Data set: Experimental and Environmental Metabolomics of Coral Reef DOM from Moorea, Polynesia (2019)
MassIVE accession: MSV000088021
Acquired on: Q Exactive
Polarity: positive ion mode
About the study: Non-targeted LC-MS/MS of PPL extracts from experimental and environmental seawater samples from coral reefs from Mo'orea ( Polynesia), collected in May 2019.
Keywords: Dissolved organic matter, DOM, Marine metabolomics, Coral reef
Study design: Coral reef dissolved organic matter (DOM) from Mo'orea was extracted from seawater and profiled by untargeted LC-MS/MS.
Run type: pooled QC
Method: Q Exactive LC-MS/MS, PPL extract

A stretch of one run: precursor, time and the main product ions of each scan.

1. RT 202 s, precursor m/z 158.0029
 Peak m/z       int
  78.9972       168
  97.0077       495
 106.9920       876
 111.9683        44
 112.0757        11
 113.0600        15
 125.0026       999
 129.9791        16
 130.0077        17
 158.0031        29

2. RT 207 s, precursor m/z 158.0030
 Peak m/z       int
  78.9973       185
  97.0077       458
 106.9920       912
 111.9685        42
 112.0757        11
 113.0598        10
 125.0026       999
 129.9789        23
 130.0082        12
 148.0183        12
 158.0031        37

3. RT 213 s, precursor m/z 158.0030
 Peak m/z       int
  78.9972       159
  97.0077       463
 106.9920       867
 111.9685        37
 112.0757        10
 113.0597        11
 125.0026       999
 129.9789        24
 130.0082        12
 158.0031        28

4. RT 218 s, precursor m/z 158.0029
 Peak m/z       int
  78.9972       164
  97.0077       471
 106.9920       811
 111.9684        40
 113.0595        11
 125.0025       999
 129.9789        16
 130.0080        17
 148.0185        12
 158.0031        36

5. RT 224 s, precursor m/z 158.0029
 Peak m/z       int
  78.9973       189
  97.0077       489
 106.9920       868
 111.9683        39
 112.0760        12
 125.0026       999
 129.9792        16
 130.0082        17
 148.0189        12
 158.0033        37

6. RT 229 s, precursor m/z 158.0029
 Peak m/z       int
  78.9973       181
  97.0077       486
 106.9920       833
 111.9683        35
 113.0596        13
 125.0026       999
 129.9792        19
 130.0079        18
 148.0185        13
 158.0033        32

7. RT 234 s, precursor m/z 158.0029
 Peak m/z       int
  78.9972       195
  97.0076       500
 106.9919       892
 111.9683        42
 112.0753        15
 113.0597        10
 125.0025       999
 129.9783        15
 130.0079        18
 148.0183        11
 158.0029        44

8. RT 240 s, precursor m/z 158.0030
 Peak m/z       int
  78.9972       179
  97.0077       471
 106.9920       836
 111.9684        32
 125.0026       999
 129.9788        16
 130.0081        13
 148.0186        12
 158.0034        30

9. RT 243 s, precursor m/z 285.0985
 Peak m/z       int
  87.1081        10
 100.0733        16
 114.0637        12
 128.0793        20
 129.0873       408
 130.0952       448
 146.0900        13
 147.0977        46
 148.1061        20
 164.8765        11
 177.0612        10
 210.0521       310
 216.7799         9
 228.0617        49
 285.0994       999

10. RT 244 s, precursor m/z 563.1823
 Peak m/z       int
 129.0871        58
 130.0952       179
 210.0520       104
 228.0628        20
 285.0993       999
 303.1099       210

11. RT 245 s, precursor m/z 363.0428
 Peak m/z       int
  84.9597        34
 135.8312        14
 149.0232        17
 180.0445        75
 195.7811        15
 198.0548        41
 208.0396       299
 212.1852        15
 226.0505        97
 238.9782        15
 271.0871        31
 278.0117        28
 289.0974        20
 317.0385        55
 335.0487       547
 353.0143        32
 353.0593       999
 363.0437       602

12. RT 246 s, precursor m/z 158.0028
 Peak m/z       int
  78.9973       192
  97.0077       500
 106.9920       914
 111.9683        37
 113.0599        11
 125.0026       999
 129.9792        19
 130.0076        16
 158.0031        34

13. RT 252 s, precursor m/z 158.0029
 Peak m/z       int
  78.9973       185
  97.0077       484
 106.9920       871
 111.9683        34
 112.0758        11
 113.0598        10
 125.0026       999
 129.9788        16
 130.0078        18
 148.0183        17
 158.0034        30

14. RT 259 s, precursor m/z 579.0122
 Peak m/z       int
 126.0935        38
 193.9333        43
 308.9881       999
 311.6635        40
 326.9895        55
 345.0003       420
 363.0105        46
 499.0555        47
 579.0070       103

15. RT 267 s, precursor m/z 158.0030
 Peak m/z       int
  78.9972       162
  97.0077       457
 106.9920       863
 111.9683        33
 113.0597        15
 125.0026       999
 129.9785        15
 130.0080        18
 148.0184        15
 158.0029        34

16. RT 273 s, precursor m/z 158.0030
 Peak m/z       int
  78.9973       186
  97.0077       477
 106.9920       850
 111.9683        36
 125.0026       999
 129.9785        16
 130.0081        12
 148.0185        14
 158.0034        27

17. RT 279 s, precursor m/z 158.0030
 Peak m/z       int
  78.9973       164
  97.0077       496
 106.9920       899
 111.9685        38
 112.0758        14
 125.0026       999
 129.9792        18
 130.0081        18
 148.0187        15
 158.0032        29

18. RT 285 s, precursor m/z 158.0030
 Peak m/z       int
  78.9972       178
  97.0077       452
 106.9920       863
 111.9683        25
 112.0757        13
 125.0026       999
 129.9792        15
 130.0082        23
 148.0187        14
 158.0032        32

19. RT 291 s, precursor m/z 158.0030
 Peak m/z       int
  78.9973       176
  97.0077       462
 106.9920       844
 111.9684        36
 112.0758        10
 125.0026       999
 129.9791        12
 130.0083        21
 148.0190        16
 158.0031        29

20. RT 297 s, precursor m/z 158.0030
 Peak m/z       int
  78.9972       184
  97.0077       503
 106.9920       892
 111.9682        29
 112.0758        10
 125.0026       999
 129.9790        16
 130.0079        25
 148.0181        12
 158.0032        32

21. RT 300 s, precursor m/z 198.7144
 Peak m/z       int
  78.9972        65
  97.0077       178
 106.9920       771
 113.9841        33
 125.0026       999
 129.9789        80
 131.9947        16
 135.1171        10
 147.9896        26
 148.9775        22
 157.9745        32
 158.0030       875
 175.9850        37
 176.0135       264

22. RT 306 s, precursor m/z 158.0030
 Peak m/z       int
  78.9972       174
  97.0077       446
 106.9920       840
 111.9681        34
 113.0595        12
 125.0026       999
 129.9789        17
 130.0081        18
 148.0183        18
 158.0034        27

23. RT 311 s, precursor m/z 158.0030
 Peak m/z       int
  78.9972       174
  97.0077       461
 106.9920       868
 111.9684        33
 125.0026       999
 129.9787        16
 130.0082        22
 148.0189        16
 158.0032        32

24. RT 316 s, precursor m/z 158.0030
 Peak m/z       int
  78.9973       181
  97.0077       501
 106.9920       890
 111.9685        31
 125.0026       999
 129.9786        17
 130.0080        18
 148.0188        25
 158.0031        37

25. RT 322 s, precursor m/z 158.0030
 Peak m/z       int
  78.9973       176
  97.0077       483
 106.9920       871
 111.9684        33
 125.0026       999
 129.9791        17
 130.0079        16
 148.0185        12
 158.0031        32

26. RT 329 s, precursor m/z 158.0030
 Peak m/z       int
  78.9972       169
  97.0077       481
 106.9920       868
 111.9683        36
 125.0026       999
 129.9790        13
 130.0079        26
 148.0185        18
 158.0031        41

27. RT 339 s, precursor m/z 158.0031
 Peak m/z       int
  78.9973       166
  97.0077       462
 106.9921       886
 111.9683        31
 125.0027       999
 129.9792        16
 130.0081        17
 148.0187        14
 158.0032        39

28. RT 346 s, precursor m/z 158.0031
 Peak m/z       int
  78.9973       183
  97.0077       488
 106.9920       922
 111.9684        21
 125.0026       999
 129.9787        19
 130.0081        21
 148.0183        14
 158.0031        37

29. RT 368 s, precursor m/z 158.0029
 Peak m/z       int
  78.9973       165
  97.0077       488
 106.9920       905
 111.9682        25
 125.0026       999
 129.9788        20
 130.0080        26
 148.0183        16
 158.0035        35

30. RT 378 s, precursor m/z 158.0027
 Peak m/z       int
  78.9972       179
  97.0077       480
 106.9920       913
 111.9684        30
 112.0758        11
 113.0597        12
 125.0026       999
 129.9791        15
 130.0080        25
 148.0179        21
 158.0033        31

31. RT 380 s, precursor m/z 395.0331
 Peak m/z       int
  84.9115        54
 205.9748        59
 349.0297       112
 367.0389       999
 370.0276       120
 385.0493       984
 395.0340        88

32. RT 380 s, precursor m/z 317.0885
 Peak m/z       int
  91.8905        29
  92.0564        15
 132.0743        26
 156.0117        16
 160.0692       112
 161.0773       224
 178.0795        26
 179.0887        41
 182.8387        15
 224.0310        54
 242.0427        45
 248.9018        24
 252.8965        24
 317.0894       999

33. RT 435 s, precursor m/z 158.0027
 Peak m/z       int
  78.9973       167
  97.0077       484
 106.9920       907
 111.9684        23
 120.0238        13
 125.0026       999
 129.9790        15
 130.0078        23
 148.0185        19
 158.0031        32

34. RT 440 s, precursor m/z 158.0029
 Peak m/z       int
  78.9973       176
  97.0077       493
 106.9921       898
 111.9683        23
 125.0026       999
 129.9788        19
 130.0082        24
 148.0189        15
 158.0036        35

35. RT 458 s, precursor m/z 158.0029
 Peak m/z       int
  78.9973       175
  97.0077       470
 106.9920       871
 111.9688        30
 112.0756        12
 125.0026       999
 129.9792        17
 130.0079        24
 148.0188        17
 158.0034        35

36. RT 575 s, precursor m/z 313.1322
 Peak m/z       int
 171.1042         6
 192.9109         8
 211.0993        10
 212.1071        26
 213.1149        61
 220.9063         5
 240.1020       112
 241.1099       324
 248.9010        18
 256.0969         7
 257.1048        24
 266.9113         7
 267.0882         6
 268.0970       323
 269.1043        13
 284.0920        17
 285.1003       179
 285.1353        34
 286.1076       202
 313.1311       999

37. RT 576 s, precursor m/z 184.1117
 Peak m/z       int
  90.9478       118
  91.9482        39
 108.9584        21
 112.9671        20
 113.9638       999
 114.9659       613
 131.9746       301
 132.9761       214
 141.9586       167
 141.9836        46
 142.9610       190
 156.0814        33
 159.9693       111
 160.9722       210
 184.1123       889

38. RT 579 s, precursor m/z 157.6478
 Peak m/z       int
  78.9972       167
  97.0077       477
 102.0914        26
 106.9920       899
 111.9686        31
 116.0898        14
 120.0237        24
 125.0026       999
 127.0062        12
 129.9788        27
 130.0079        37

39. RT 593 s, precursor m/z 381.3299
 Peak m/z       int
  76.0024         7
  90.9766        18
  95.0160        12
 113.0163        10
 129.0479       115
 131.0272        15
 145.0428       156
 147.0217        15
 159.0271         7
 347.2884        24
 363.3199        67
 365.2979        37
 369.4119         9
 381.3300       999

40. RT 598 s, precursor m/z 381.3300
 Peak m/z       int
  90.9767        10
 113.0172         6
 129.0481       115
 131.0272        21
 145.0429       159
 147.0222        10
 279.1784         5
 345.2735         7
 347.2879        22
 363.3191        55
 365.2985        29
 381.3301       999

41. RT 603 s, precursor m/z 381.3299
 Peak m/z       int
  90.9764         9
  95.0162        10
 113.0164        10
 129.0478       119
 131.0268        14
 145.0428       159
 147.0220        14
 335.8618         6
 345.2750         5
 347.2884        18
 363.3191        66
 365.2988        29
 381.3298       999

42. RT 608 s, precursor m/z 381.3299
 Peak m/z       int
  90.9767         7
 113.0163        17
 129.0478       105
 131.0271        15
 145.0428       177
 147.0220         9
 345.2741         6
 347.2893        22
 363.3196        73
 365.2990        31
 381.3298       999

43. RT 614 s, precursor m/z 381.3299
 Peak m/z       int
  77.0056         5
  90.9766         6
 113.0166        14
 129.0479       109
 131.0273        20
 145.0428       177
 147.0222        11
 345.2713         6
 347.2878        22
 363.3193        69
 365.2982        35
 381.3299       999

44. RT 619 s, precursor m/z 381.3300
 Peak m/z       int
  95.0158         5
 113.0166        13
 129.0480       118
 131.0273        22
 145.0429       159
 147.0226        11
 347.2879        25
 363.3196        64
 365.2990        34
 381.3300       999

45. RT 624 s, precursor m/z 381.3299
 Peak m/z       int
  95.0159         9
 113.0166        10
 129.0479       117
 131.0273        22
 145.0429       152
 147.0222        14
 345.2735         6
 347.2886        20
 363.3194        64
 365.2995        33
 381.3300       999

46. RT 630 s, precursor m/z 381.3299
 Peak m/z       int
  95.0160         8
 113.0167        12
 129.0480       119
 131.0273        19
 145.0429       153
 147.0222        14
 347.2884        23
 363.3197        57
 365.2983        36
 381.3300       999

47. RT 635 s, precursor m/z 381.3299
 Peak m/z       int
  95.0159         9
 113.0164        10
 129.0480       111
 131.0271        20
 145.0429       161
 147.0225        13
 347.2877        27
 363.3196        65
 365.2985        34
 381.3300       999

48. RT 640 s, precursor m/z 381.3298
 Peak m/z       int
  95.0162         7
 113.0166        10
 129.0479       106
 131.0274        21
 145.0429       160
 147.0216         8
 345.2723         5
 347.2883        25
 363.3193        61
 365.2986        37
 381.3300       999

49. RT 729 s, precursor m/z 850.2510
 Peak m/z       int
  91.0575       582
 149.0447       136
 167.0556       185
 223.0639       200
 225.0428       214
 239.0952        59
 268.9788       151
 281.0511       111
 283.0307        50
 285.0099       546
 297.0829        54
 299.0618       611
 303.0218        80
 324.9874        40
 341.0180        63
 344.9760        45
 355.0701       999
 359.0286       496
 371.1015       234
 373.0819        87
 429.0890       216
 445.1199        50

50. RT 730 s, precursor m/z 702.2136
 Peak m/z       int
  91.0575       659
 149.0453       134
 167.0556       213
 223.0639       463
 225.0432       319
 227.0222        66
 268.9779       166
 281.0525       100
 285.0101       531
 297.0819        90
 299.0621       708
 303.0203        63
 324.9875        50
 341.0177        82
 342.9965        47
 355.0704       999
 359.0291       641
 371.1015       250
 373.0794       106
 384.3242        45
 429.0887       318
 445.1188        75

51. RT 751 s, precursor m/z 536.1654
 Peak m/z       int
  91.0574       128
 149.0451       182
 167.0557       254
 221.0842        31
 223.0641        41
 225.0435        52
 227.0212        14
 239.0954        75
 281.0514       168
 281.0814        11
 283.0310        51
 299.0622       999
 344.9771       143
 359.0290        87
 415.0369       115
 503.1064        33

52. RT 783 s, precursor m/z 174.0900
 Peak m/z       int
  92.0370       321
  93.0447        10
  94.0527        12
  96.0318        16
 106.0526        43
 107.0479        12
 110.0476        16
 111.0554        71
 132.0558        29
 132.9647        45
 133.0636       303
 134.0715        20
 136.0507        10
 146.9980        16
 147.0791        59
 150.9754       773
 159.0668        10
 165.0086        22
 165.0530         9
 174.0902       999

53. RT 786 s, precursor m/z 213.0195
 Peak m/z       int
  84.9599        33
  88.0758        32
  88.9527        27
  89.9065       198
 107.9171        15
 113.9641        14
 121.9577        54
 129.0481        38
 130.9063        20
 130.9330       575
 130.9584        46
 145.0429        67
 147.9453        16
 148.9436       999
 148.9687        98
 148.9777        47
 162.9929       267
 166.9542        59
 171.9596        89
 195.1316        42
 197.1106        17
 213.0197       178

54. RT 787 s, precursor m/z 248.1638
 Peak m/z       int
  83.0604        11
  84.9598        11
 124.0870       999
 125.0908       789
 148.0873        28
 149.0910        31
 165.1139        18
 166.1179        24
 190.1174        19
 196.9323        51
 206.9168        82
 207.1429        18
 222.9315        13
 224.9275       914
 237.9088        18
 242.9376        11

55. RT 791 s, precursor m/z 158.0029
 Peak m/z       int
  78.9973       189
  97.0077       482
 106.9921       900
 111.9684        68
 112.1120        16
 120.0238        14
 125.0027       999
 129.9792        43
 130.0079        36
 148.0187        31
 158.0033        36

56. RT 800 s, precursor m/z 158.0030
 Peak m/z       int
  78.9973       195
  86.0967        10
  88.9524        15
  97.0077       510
 106.9920       915
 111.9685       148
 112.1120        18
 125.0026       999
 129.9790        99
 130.0080        17
 139.9633        12
 147.9899        19
 148.0182        21
 158.0037        36

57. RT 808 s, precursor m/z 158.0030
 Peak m/z       int
  78.9973       190
  88.9525        18
  97.0077       519
 106.9920       899
 111.9684       157
 112.0756        11
 125.0026       999
 129.9792        81
 130.0082        14
 139.9632        15
 147.9896        18
 148.0188        11
 158.0040        31

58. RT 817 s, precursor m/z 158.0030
 Peak m/z       int
  78.9973       183
  88.9526        21
  95.0494        11
  97.0077       539
 106.9921       934
 111.9685       169
 113.0596        16
 125.0027       999
 129.9790        87
 130.0079        18
 139.9635        16
 147.9898        13
 148.0183        11
 158.0034        34

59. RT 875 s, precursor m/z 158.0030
 Peak m/z       int
  78.9973       171
  88.9524        19
  97.0077       465
 106.9920       861
 111.9684       108
 112.0758        16
 113.0596        21
 125.0026       999
 129.9790        49
 130.0076        14
 158.0032        25

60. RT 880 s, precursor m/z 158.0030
 Peak m/z       int
  78.9973       179
  88.9524        15
  95.0494        10
  97.0077       498
 106.9920       878
 111.9683       108
 112.0758        15
 113.0597        16
 125.0026       999
 129.9789        52
 130.0079        15
 148.0184        10
 158.0035        38

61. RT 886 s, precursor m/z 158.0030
 Peak m/z       int
  78.9973       157
  97.0077       499
 106.9920       867
 111.9684       107
 112.0757        12
 113.0596        16
 125.0026       999
 127.0069        10
 129.9789        41
 130.0078        12
 158.0032        33

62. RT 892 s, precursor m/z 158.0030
 Peak m/z       int
  78.9973       180
  88.9524        11
  95.0490        12
  97.0077       493
 106.9921       887
 111.9685       106
 112.0756        11
 113.0596        20
 125.0027       999
 129.9791        41
 158.0031        44

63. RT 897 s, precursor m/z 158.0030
 Peak m/z       int
  78.9973       179
  88.9526        12
  97.0077       486
 106.9920       893
 111.9684        98
 112.0757        16
 113.0600        18
 125.0026       999
 129.9790        39
 130.0081        11
 130.0864        10
 158.0032        31
